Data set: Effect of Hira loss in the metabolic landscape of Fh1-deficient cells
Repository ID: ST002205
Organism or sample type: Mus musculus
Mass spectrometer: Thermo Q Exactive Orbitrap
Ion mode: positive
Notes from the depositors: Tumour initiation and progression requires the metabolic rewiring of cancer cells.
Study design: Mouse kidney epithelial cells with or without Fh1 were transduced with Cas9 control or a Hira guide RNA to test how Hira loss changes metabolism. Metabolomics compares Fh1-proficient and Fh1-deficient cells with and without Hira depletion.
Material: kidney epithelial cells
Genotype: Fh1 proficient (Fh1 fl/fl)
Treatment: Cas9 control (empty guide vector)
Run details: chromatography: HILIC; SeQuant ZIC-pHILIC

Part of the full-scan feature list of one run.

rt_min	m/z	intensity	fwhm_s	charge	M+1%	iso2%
1.24	492.323	2.4e6	7	1	30	-
1.24	838.557	1.8e6	6	1	43	-
1.24	788.542	1.4e6	8	1	49	-
1.24	814.558	9.8e5	7	1	49	-
1.24	812.542	9.5e5	6	1	47	-
1.24	880.588	8.1e5	7	-	-	-
1.24	840.571	8.0e5	7	1	54	-
1.24	836.544	7.4e5	6	-	-	-
1.24	627.534	7.2e5	5	-	-	-
1.24	311.257	6.8e5	6	-	-	-
1.24	577.518	6.7e5	6	-	-	-
1.24	385.273	6.3e5	6	-	-	-
1.24	810.527	4.8e5	6	-	-	-
1.24	603.534	4.3e5	5	-	-	-
1.24	887.560	3.7e5	5	-	-	-
1.24	876.557	3.6e5	6	-	-	-
1.26	762.528	1.3e6	6	1	47	-
1.26	663.452	6.6e5	6	-	-	-
1.26	878.573	5.6e5	6	-	-	-
1.26	852.557	5.5e5	6	-	-	-
1.26	536.503	5.4e5	3	-	-	-
1.26	475.296	5.4e5	6	-	-	-
1.26	662.570	4.7e5	5	-	-	-
1.26	610.540	4.5e5	6	-	-	-
1.26	882.599	4.0e5	5	-	-	-
1.26	720.496	2.3e5	5	-	-	-
1.28	774.541	2.1e6	9	1	51	-
1.28	84.508	2.0e6	5	-	-	-
1.28	776.554	1.5e6	9	1	59	-
1.28	722.509	1.3e6	12	1	38	-
1.28	618.399	1.1e6	8	1	38	-
1.28	680.479	1.1e6	7	1	48	-
1.28	464.373	9.5e5	17	-	-	-
1.28	741.477	7.8e5	9	2	84	-
1.28	653.426	6.4e5	9	-	-	-
1.28	727.544	6.4e5	12	-	-	-
1.28	854.569	6.4e5	8	-	-	-
1.28	785.505	5.9e5	7	-	-	-
1.28	631.412	5.8e5	7	-	-	-
1.28	664.455	5.0e5	5	-	-	-
1.28	465.376	5.0e5	5	-	-	-
1.28	830.568	4.8e5	16	-	-	-
1.28	504.319	3.5e5	6	-	-	-
1.28	460.293	3.3e5	8	-	-	-
1.28	738.506	3.2e5	10	-	-	-
1.28	700.526	2.8e5	6	-	-	-
1.30	752.556	2.6e6	16	1	52	-
1.30	768.551	2.5e6	14	1	43	-
1.30	422.326	2.0e6	10	1	29	-
1.30	766.535	2.0e6	12	1	55	-
1.30	97.819	1.4e6	13	-	-	-
1.30	778.537	1.4e6	14	1	57	-
1.30	778.572	1.3e6	13	-	-	-
1.30	84.619	1.2e6	6	-	-	-
1.30	167.034	1.1e6	12	-	-	-
1.30	719.466	1.1e6	8	2	66	-
1.30	742.536	1.1e6	16	-	-	-
1.30	121.028	9.8e5	12	-	-	-
1.30	113.132	9.7e5	8	-	-	-
1.30	84.283	9.6e5	5	-	-	-
1.30	700.571	9.4e5	9	-	-	-
1.30	494.347	8.3e5	10	-	-	-
1.30	728.556	8.1e5	17	-	-	-
1.30	89.841	8.0e5	6	-	-	-
1.30	675.438	7.9e5	8	2	59	-
1.30	738.541	7.4e5	8	-	-	-
1.30	87.175	7.3e5	5	-	-	-
1.30	792.553	6.6e5	9	-	-	-
1.30	752.520	5.8e5	7	-	-	-
1.30	763.491	5.6e5	6	2	100	-
1.30	861.617	5.0e5	13	-	-	-
1.30	820.582	4.9e5	13	-	-	-
1.30	425.362	4.7e5	7	-	-	-
1.30	761.515	4.6e5	7	-	-	-
1.30	612.182	4.1e5	9	-	-	-
1.30	89.617	4.0e5	6	-	-	-
1.30	89.953	3.8e5	14	-	-	-
1.30	98.070	3.7e5	5	-	-	-
1.30	807.516	3.6e5	7	-	-	-
1.30	804.587	3.4e5	8	-	-	-
1.32	716.521	1.8e6	15	1	42	-
1.32	740.520	1.1e6	9	1	50	-
1.32	816.587	9.3e5	9	1	53	-
1.32	261.148	8.0e5	9	-	-	-
1.32	697.452	7.8e5	7	2	91	-
1.32	856.583	6.8e5	8	1	58	-
1.32	678.476	6.2e5	10	-	-	-
1.32	600.466	4.7e5	8	-	-	-
1.32	726.505	3.9e5	8	-	-	-
1.34	728.521	2.9e6	13	1	45	-
1.34	754.536	2.7e6	16	1	58	-
1.34	502.373	2.5e6	12	1	22	-
1.34	790.569	2.1e6	18	1	62	-
1.34	804.553	1.9e6	12	1	52	-
1.34	743.576	1.9e6	15	-	-	-
1.34	726.540	1.9e6	13	-	-	-
1.34	740.557	1.8e6	16	1	58	-
1.34	798.596	1.8e6	15	1	50	-
1.34	546.399	1.8e6	9	1	40	-
1.34	399.249	1.4e6	9	-	-	-
1.34	780.588	1.2e6	17	1	53	-
1.34	590.425	1.1e6	10	1	46	-
1.34	797.586	1.0e6	9	-	-	-
1.34	183.136	9.2e5	17	-	-	-
1.34	714.542	9.0e5	16	-	-	-
1.34	764.520	8.8e5	13	1	53	-
1.34	634.451	8.3e5	9	-	-	-
1.34	556.441	7.4e5	10	-	-	-
1.34	512.415	6.9e5	14	-	-	-
1.34	86.951	6.4e5	7	-	-	-
1.34	858.597	6.0e5	14	-	-	-
1.34	755.575	5.4e5	17	-	-	-
1.34	90.065	5.3e5	17	-	-	-
1.34	82.731	4.7e5	8	-	-	-
1.34	189.891	4.4e5	8	-	-	-
1.34	614.483	4.1e5	7	-	-	-
1.34	183.387	3.9e5	13	-	-	-
1.34	607.373	3.9e5	7	-	-	-
1.34	88.064	3.0e5	9	-	-	-
1.34	709.545	2.3e5	6	-	-	-
1.34	85.841	2.3e5	10	-	-	-
1.36	763.593	2.7e6	17	-	-	-
1.36	838.629	2.1e6	16	1	48	-
1.36	84.396	2.1e6	17	-	-	-
1.36	692.557	2.1e6	17	-	-	-
1.36	87.510	2.0e6	18	-	-	-
1.36	81.505	1.9e6	17	-	-	-
1.36	770.567	1.7e6	18	1	56	-
1.36	764.556	1.6e6	13	1	51	-
1.36	81.170	1.4e6	14	-	-	-
1.36	796.582	1.2e6	17	-	-	-
1.36	81.392	1.2e6	14	-	-	-
1.36	664.527	1.0e6	14	-	-	-
1.36	87.397	1.0e6	20	-	-	-
1.36	189.640	9.8e5	17	-	-	-
1.36	196.648	9.5e5	17	-	-	-
1.36	78.279	9.0e5	6	-	-	-
1.36	688.525	8.7e5	15	1	31	-
1.36	394.352	8.1e5	13	-	-	-
1.36	690.506	7.7e5	14	1	29	-
1.36	468.389	7.3e5	13	-	-	-
1.36	779.576	7.2e5	13	-	-	-
1.36	743.541	6.9e5	10	-	-	-
1.36	424.363	6.7e5	12	-	-	-
1.36	760.511	6.4e5	21	-	-	-
1.36	71.085	6.2e5	14	-	-	-
1.36	71.084	5.9e5	14	-	-	-
1.36	82.955	5.7e5	17	-	-	-
1.36	87.509	5.5e5	17	-	-	-
1.36	570.457	5.4e5	10	-	-	-
1.36	824.613	5.2e5	14	1	78	-
1.36	88.288	5.1e5	16	-	-	-
1.36	842.623	5.1e5	12	-	-	-
1.36	84.060	4.9e5	14	-	-	-
1.36	84.394	4.6e5	18	-	-	-
1.36	464.430	4.1e5	6	-	-	-
1.36	81.616	2.5e5	15	-	-	-
1.38	458.347	2.4e6	12	1	33	-
1.38	414.320	2.2e6	12	1	27	-
1.38	376.190	1.2e6	14	-	-	-
1.38	125.000	7.5e5	16	-	-	-
1.38	862.629	7.5e5	13	-	-	-
1.38	438.378	6.9e5	12	-	-	-
1.38	676.490	6.8e5	16	-	-	-
1.38	462.415	6.6e5	14	-	-	-
1.40	702.506	2.3e6	15	1	45	-
1.40	650.394	1.4e6	10	2	69	-
1.40	482.404	1.1e6	12	-	-	-
1.40	190.144	9.5e5	21	-	-	-
1.40	328.211	8.7e5	7	-	-	-
1.40	370.294	8.6e5	13	-	-	-
1.40	860.614	8.3e5	12	-	-	-
1.40	526.431	7.8e5	9	-	-	-
1.40	184.066	5.6e5	18	-	-	-
1.40	757.591	4.6e5	14	-	-	-
1.40	808.619	4.4e5	12	-	-	-
1.40	78.503	4.2e5	12	-	-	-
1.40	85.398	3.6e5	15	-	-	-
1.42	797.622	2.4e6	20	1	68	29
1.42	359.163	2.3e6	8	1	22	-
1.42	380.336	2.2e6	12	-	-	-
1.42	84.620	1.9e6	15	-	-	-
1.42	184.073	1.9e6	17	-	-	-
1.42	584.356	1.5e6	12	2	53	-
1.42	417.356	1.5e6	13	-	-	-
1.42	679.509	1.4e6	17	1	22	-
1.42	419.372	1.3e6	15	-	-	-
1.42	219.173	1.3e6	12	-	-	-
1.42	754.572	1.2e6	18	-	-	-
1.42	363.310	1.2e6	9	-	-	-
1.42	628.382	1.2e6	12	2	65	-
1.42	84.283	1.2e6	10	-	-	-
1.42	672.408	1.1e6	13	2	60	-
1.42	693.561	1.1e6	15	-	-	-
1.42	721.554	8.8e5	13	-	-	-
1.42	692.521	8.7e5	15	-	-	-
1.42	79.840	8.2e5	17	-	-	-
1.42	840.643	8.1e5	18	-	-	-
1.42	311.185	8.0e5	6	-	-	-
1.42	429.248	7.7e5	9	-	-	-
